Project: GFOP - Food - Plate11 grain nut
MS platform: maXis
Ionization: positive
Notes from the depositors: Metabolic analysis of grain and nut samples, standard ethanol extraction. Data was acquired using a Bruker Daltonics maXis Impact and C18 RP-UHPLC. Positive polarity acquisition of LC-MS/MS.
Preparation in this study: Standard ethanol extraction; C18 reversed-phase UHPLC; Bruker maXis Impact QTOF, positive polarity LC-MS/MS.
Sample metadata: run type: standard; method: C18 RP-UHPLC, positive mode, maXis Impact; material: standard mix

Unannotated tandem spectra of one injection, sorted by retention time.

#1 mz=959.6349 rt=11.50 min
> 20 % | 959.640
≤ 5 % | 99.082,157.122,417.247,505.338,533.331,563.383,649.418,957.156,957.663

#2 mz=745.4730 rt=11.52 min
> 20 % | 148.996,621.488,743.453,745.477
5–20 % | 195.003,301.212,325.212,443.252,465.241,467.253,489.234,575.502,599.500,601.522,622.496,623.501
≤ 5 % | 600.504,602.523

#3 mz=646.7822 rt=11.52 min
> 20 % | 342.217,371.238,380.750,389.254,429.283,447.299,467.310,496.331,496.825,621.419,632.085

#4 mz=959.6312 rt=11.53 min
> 20 % | 959.640
5–20 % | 707.457
≤ 5 % | 117.094,475.287,533.322,591.366,649.412,737.504,765.498,823.542,881.568,936.630,957.174

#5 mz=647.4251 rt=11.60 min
> 20 % | 647.419,647.755

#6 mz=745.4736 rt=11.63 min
> 20 % | 148.996,745.476
5–20 % | 167.007,170.976,301.207,325.214,465.232,467.254,489.240,599.504,621.480,743.461
≤ 5 % | 195.004,575.500,601.528,622.484,623.480

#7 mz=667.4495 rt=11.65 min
> 20 % | 667.451
≤ 5 % | 389.246

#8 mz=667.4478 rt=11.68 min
> 20 % | 667.452
≤ 5 % | 438.281,651.768,652.106

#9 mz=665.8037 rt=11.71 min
> 20 % | 291.228,380.756,438.294,467.311,591.363,651.425,652.101,663.448

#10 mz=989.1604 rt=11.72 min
> 20 % | 989.160
≤ 5 % | 200.125

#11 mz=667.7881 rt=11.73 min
> 20 % | 667.785
≤ 5 % | 87.046,380.247,389.248,438.285,452.285,475.286,481.322,505.334,525.346,563.371,621.415,651.427,651.772

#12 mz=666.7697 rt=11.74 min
> 20 % | 666.769
5–20 % | 651.435,651.764,652.099
≤ 5 % | 417.241,438.297,438.797,481.817,505.335,563.373,649.413,663.516

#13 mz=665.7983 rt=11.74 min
> 20 % | 175.129,186.126,313.196,380.246,438.803,467.803,651.414,651.767,652.105,663.760

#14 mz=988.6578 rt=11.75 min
> 20 % | 988.659
≤ 5 % | 986.684

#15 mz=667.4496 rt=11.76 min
> 20 % | 667.449
≤ 5 % | 186.126,380.245,447.292,467.312,496.323,563.369,621.419,646.432,646.929,651.436

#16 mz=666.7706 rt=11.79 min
> 20 % | 666.768
5–20 % | 380.243,409.265,438.288,447.290,496.334,646.418,651.432,651.771

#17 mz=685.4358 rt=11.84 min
> 20 % | 685.435
≤ 5 % | 685.275

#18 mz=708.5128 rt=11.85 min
> 20 % | 495.263,551.328,552.332,607.391,608.394,663.451,664.455
5–20 % | 439.195,496.270,553.335,609.402,665.464,687.465,705.496
≤ 5 % | 665.420,705.459,706.130,706.466

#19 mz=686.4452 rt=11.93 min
> 20 % | 686.447
≤ 5 % | 670.778,683.430

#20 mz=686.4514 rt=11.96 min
> 20 % | 686.448
≤ 5 % | 671.794

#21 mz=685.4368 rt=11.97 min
> 20 % | 685.437
5–20 % | 683.438

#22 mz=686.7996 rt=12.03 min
> 20 % | 686.798
≤ 5 % | 438.282,438.778,496.332,554.370,563.380,670.774,671.099,679.454

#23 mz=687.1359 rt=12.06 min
> 20 % | 687.135
5–20 % | 685.438
≤ 5 % | 351.219,351.727,438.284,438.790,447.287,467.300

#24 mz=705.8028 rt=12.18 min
> 20 % | 705.800
5–20 % | 690.130,690.471
≤ 5 % | 576.508

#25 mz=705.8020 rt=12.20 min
> 20 % | 705.798
5–20 % | 576.511,690.128,690.462
≤ 5 % | 577.530,686.821

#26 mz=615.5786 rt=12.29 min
> 20 % | 615.579
5–20 % | 612.382

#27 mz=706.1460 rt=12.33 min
> 20 % | 706.146
≤ 5 % | 467.303,576.514,690.792

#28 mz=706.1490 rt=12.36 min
> 20 % | 706.148
≤ 5 % | 467.306,576.512,577.520,690.462

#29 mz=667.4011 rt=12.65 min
> 20 % | 667.405
5–20 % | 510.560

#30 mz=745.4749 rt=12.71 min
> 20 % | 148.996,745.474
5–20 % | 301.209,325.211,465.241,489.240,621.488,623.504,725.835,743.459
≤ 5 % | 170.978,467.255,725.491

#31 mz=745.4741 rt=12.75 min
> 20 % | 745.473
5–20 % | 148.998,301.212,325.209,443.251,465.234,467.259,489.234,621.492,725.835,743.456
≤ 5 % | 622.495

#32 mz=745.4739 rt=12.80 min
> 20 % | 745.476
5–20 % | 148.997,170.979,301.211,325.210,465.236,467.258,621.489,743.460
≤ 5 % | 468.261,489.229,601.516,725.831
